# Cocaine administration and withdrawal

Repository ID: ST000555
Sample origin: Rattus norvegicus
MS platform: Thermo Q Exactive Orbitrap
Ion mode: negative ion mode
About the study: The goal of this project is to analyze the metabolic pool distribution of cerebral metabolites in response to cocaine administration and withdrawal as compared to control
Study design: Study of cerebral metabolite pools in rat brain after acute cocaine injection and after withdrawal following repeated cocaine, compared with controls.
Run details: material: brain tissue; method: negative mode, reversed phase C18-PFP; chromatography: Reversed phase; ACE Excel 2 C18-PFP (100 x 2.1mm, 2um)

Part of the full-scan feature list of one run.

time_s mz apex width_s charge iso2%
32 356.1 6.4e3 2 - -
32 291.1 6.1e3 2 1 -
33 340.1 1.5e4 2 - -
33 205.0 3.1e4 2 1 -
33 304.1 2.7e4 2 1 -
33 185.0 2.7e4 2 - -
33 298.1 2.2e4 2 - -
33 167.0 1.4e4 2 - -
33 127.0 1.4e4 2 - -
33 419.0 9.1e3 2 - -
33 430.2 6.3e3 2 - -
34 579.0 2.2e4 2 1 14
35 289.1 4.2e4 4 - -
35 129.0 3.8e4 3 - -
35 153.1 1.5e4 2 - -
35 103.1 1.4e4 4 - -
35 424.9 7.3e3 2 - -
35 176.9 4.8e4 2 - -
35 99.0 3.6e4 2 - -
35 282.1 3.4e4 6 - -
35 386.9 3.3e4 2 - -
35 471.9 3.2e4 2 1 -
35 366.1 3.2e4 2 - -
35 199.1 2.7e4 2 - -
35 232.1 2.5e4 2 - -
35 372.0 2.3e4 2 - -
35 460.9 2.1e4 2 - -
35 560.0 1.7e4 2 - -
35 488.9 1.7e4 2 - -
35 602.6 1.5e4 2 - -
35 130.1 1.4e4 2 - -
35 538.6 1.4e4 4 - -
35 368.9 1.2e4 2 - -
35 327.0 1.1e4 2 - -
35 231.0 1.1e4 2 - -
35 586.3 9.5e3 2 - -
35 262.1 8.1e3 2 - -
35 558.8 7.9e3 2 - -
35 299.2 6.0e3 3 - -
36 87.0 4.5e4 2 - -
36 495.6 3.7e4 2 1 -
36 131.1 3.1e4 2 - -
36 770.7 2.9e4 2 - -
36 507.7 2.2e4 2 - -
36 255.2 2.1e4 2 - -
36 484.8 1.6e4 2 - -
36 317.1 1.2e4 4 - -
36 595.8 8.7e3 3 - -
36 85.1 7.9e3 4 - -
36 319.1 7.7e3 2 - -
36 616.7 4.9e4 2 - -
36 757.7 4.5e4 2 - -
36 715.8 4.4e4 2 - -
36 855.7 4.1e4 2 - -
36 813.7 3.9e4 2 - -
36 573.7 3.8e4 1 - -
36 113.1 3.6e4 2 - -
36 574.7 3.4e4 2 - -
36 550.0 3.4e4 5 - -
36 504.9 3.3e4 2 - -
36 312.1 2.9e4 6 - -
36 648.2 2.8e4 3 - -
36 592.9 2.3e4 2 1 -
36 518.3 2.1e4 3 - -
36 954.5 2.0e4 2 - -
36 451.9 1.9e4 2 - -
36 734.6 1.8e4 2 - -
36 918.9 1.7e4 2 - -
36 735.7 1.4e4 2 - -
36 406.1 7.7e3 3 - -
36 99.9 7.1e3 2 - -
36 276.1 7.0e3 2 - -
36 240.2 6.9e3 2 - -
36 983.9 3.3e4 2 1 -
36 378.9 3.1e4 2 - -
36 898.7 2.7e4 2 1 -
36 604.1 2.3e4 2 - -
36 801.0 2.3e4 5 - -
36 937.8 1.9e4 4 - -
36 636.8 1.9e4 3 - -
36 895.6 1.8e4 3 1 -
36 613.9 1.8e4 2 - -
36 941.8 1.7e4 3 - -
36 852.9 1.5e4 2 1 -
36 950.9 1.4e4 2 - -
36 354.1 9.6e3 2 - -
36 250.2 6.7e3 2 - -
37 506.0 4.4e4 2 - -
37 659.0 4.2e4 2 1 -
37 842.9 4.0e4 2 - -
37 610.2 3.8e4 3 - -
37 885.9 3.8e4 2 1 -
37 241.1 3.8e4 2 - -
37 750.8 3.8e4 2 - -
37 647.0 3.6e4 2 - -
37 970.9 3.3e4 1 - -
37 193.1 3.2e4 2 - -
37 980.8 3.2e4 3 - -
37 933.9 2.8e4 2 - -
37 582.0 2.8e4 2 - -
